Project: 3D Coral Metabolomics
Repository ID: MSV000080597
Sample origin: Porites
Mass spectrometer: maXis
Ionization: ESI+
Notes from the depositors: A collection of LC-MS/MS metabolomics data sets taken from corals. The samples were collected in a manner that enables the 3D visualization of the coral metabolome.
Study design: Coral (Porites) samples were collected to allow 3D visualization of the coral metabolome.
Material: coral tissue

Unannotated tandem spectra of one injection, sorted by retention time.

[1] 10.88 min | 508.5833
major, 30-100%: 254.240 508.578. moderate, 10-30%: 97.063 206.890 224.101 235.021 242.282 281.297 282.280 464.527.

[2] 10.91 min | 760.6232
major, 30-100%: 372.736 430.696 432.693 488.653 490.651 492.654 544.621 546.614 548.614 550.607.

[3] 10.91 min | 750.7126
major, 30-100%: 372.736 374.733 376.732 427.737 428.699 430.698 432.695 434.690 486.656. moderate, 10-30%: 425.738.

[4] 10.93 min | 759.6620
major, 30-100%: 256.819 430.694 432.693 434.688 488.658 490.654 546.614 548.611 550.608. moderate, 10-30%: 372.736.

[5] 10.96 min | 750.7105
major, 30-100%: 256.820 372.735 374.732 376.727 427.739 428.695 430.695 432.694 483.697 486.657.

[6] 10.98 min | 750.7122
major, 30-100%: 372.736 374.733 376.733 427.735 430.696 432.691. moderate, 10-30%: 370.742 428.700 482.730 488.652.

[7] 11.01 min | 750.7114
major, 30-100%: 372.737 428.697 430.695 432.692. moderate, 10-30%: 258.818 374.736 427.741 434.693 481.699 482.736.

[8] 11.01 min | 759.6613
major, 30-100%: 430.693 488.653 490.651 544.616 546.609. moderate, 10-30%: 256.820 370.739 432.698 434.689 548.608.

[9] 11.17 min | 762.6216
major, 30-100%: 196.863 254.820 430.697 432.693 490.653 492.651 546.616 548.616 550.609. moderate, 10-30%: 374.734.

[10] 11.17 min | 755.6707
major, 30-100%: 372.745 374.737 430.701 432.694 434.692 486.661 488.653 490.656 492.653 544.615.

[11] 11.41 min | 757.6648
major, 30-100%: 430.696 432.695 488.653 490.652 546.618 548.609. moderate, 10-30%: 256.820 436.683 487.701 544.618.

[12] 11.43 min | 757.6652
major, 30-100%: 254.824 428.696 430.700 432.693 434.689 436.692 488.654 490.654 546.611. moderate, 10-30%: 548.617.

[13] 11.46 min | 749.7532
major, 30-100%: 372.740 428.698 429.737 430.697 432.691. moderate, 10-30%: 222.877 370.740 374.736 427.738 434.691.

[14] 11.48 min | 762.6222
major, 30-100%: 488.660 490.652 546.616 547.642 548.613 550.608 552.607 604.577 606.561. moderate, 10-30%: 486.663.

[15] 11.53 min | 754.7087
major, 30-100%: 370.741 430.697 432.696 434.691 485.700 488.655 490.655 546.612. moderate, 10-30%: 254.826 483.696.

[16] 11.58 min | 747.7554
major, 30-100%: 369.778 370.742 372.741 374.734 425.742 428.705 429.739 430.700 432.697 481.696.

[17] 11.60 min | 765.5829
major, 30-100%: 254.824 256.821 374.743 430.693 432.692 488.655 490.653 548.610 550.609 552.610.

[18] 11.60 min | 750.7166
major, 30-100%: 256.818 370.740 372.740 374.737 376.734 427.736 428.702 430.700 432.694 434.694.

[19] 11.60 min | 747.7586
major, 30-100%: 370.738 372.740 374.736 425.743 427.743 428.702 430.697 432.696 483.699. moderate, 10-30%: 429.733.

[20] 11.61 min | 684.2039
major, 30-100%: 149.044 225.044 239.096 285.011 341.020 355.071 359.029 360.027 361.032 429.088.

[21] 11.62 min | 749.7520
major, 30-100%: 372.739 374.734 376.739 425.741 427.739 428.708 430.697 432.695. moderate, 10-30%: 80.944 256.822.

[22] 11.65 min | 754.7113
major, 30-100%: 428.700 430.698 432.696 434.697 486.662 488.657 490.653 544.614. moderate, 10-30%: 485.701 546.609.

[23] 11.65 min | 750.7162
major, 30-100%: 372.738 374.736 428.701 430.696 432.697 486.660 488.650. moderate, 10-30%: 256.825 434.696 483.704.

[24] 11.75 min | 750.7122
major, 30-100%: 372.735 428.698 430.695 432.694. moderate, 10-30%: 370.743 374.735 427.739 431.733 483.704 485.701.

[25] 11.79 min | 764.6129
major, 30-100%: 316.776 370.739 372.735 488.657 490.652 546.614 548.614 550.609 552.599 606.568.

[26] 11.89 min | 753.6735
major, 30-100%: 372.737 374.735 376.730 430.697 432.691 434.691 486.654 488.653. moderate, 10-30%: 254.824 485.701.

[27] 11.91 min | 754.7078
major, 30-100%: 430.697 432.696 483.696 485.698 487.693 488.660 490.651 540.697 543.658 546.617.

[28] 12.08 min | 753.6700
major, 30-100%: 428.699 430.699 432.697 434.693 485.695 486.660 488.655 490.655. moderate, 10-30%: 372.741 487.697.

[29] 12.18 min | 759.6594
major, 30-100%: 254.826 256.824 372.737 430.697 432.693 488.651 490.652 546.616 548.608 550.608.

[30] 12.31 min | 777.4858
major, 30-100%: 254.823 256.821 372.736 374.737 376.734 430.699 432.697 434.688 490.650. moderate, 10-30%: 428.697.
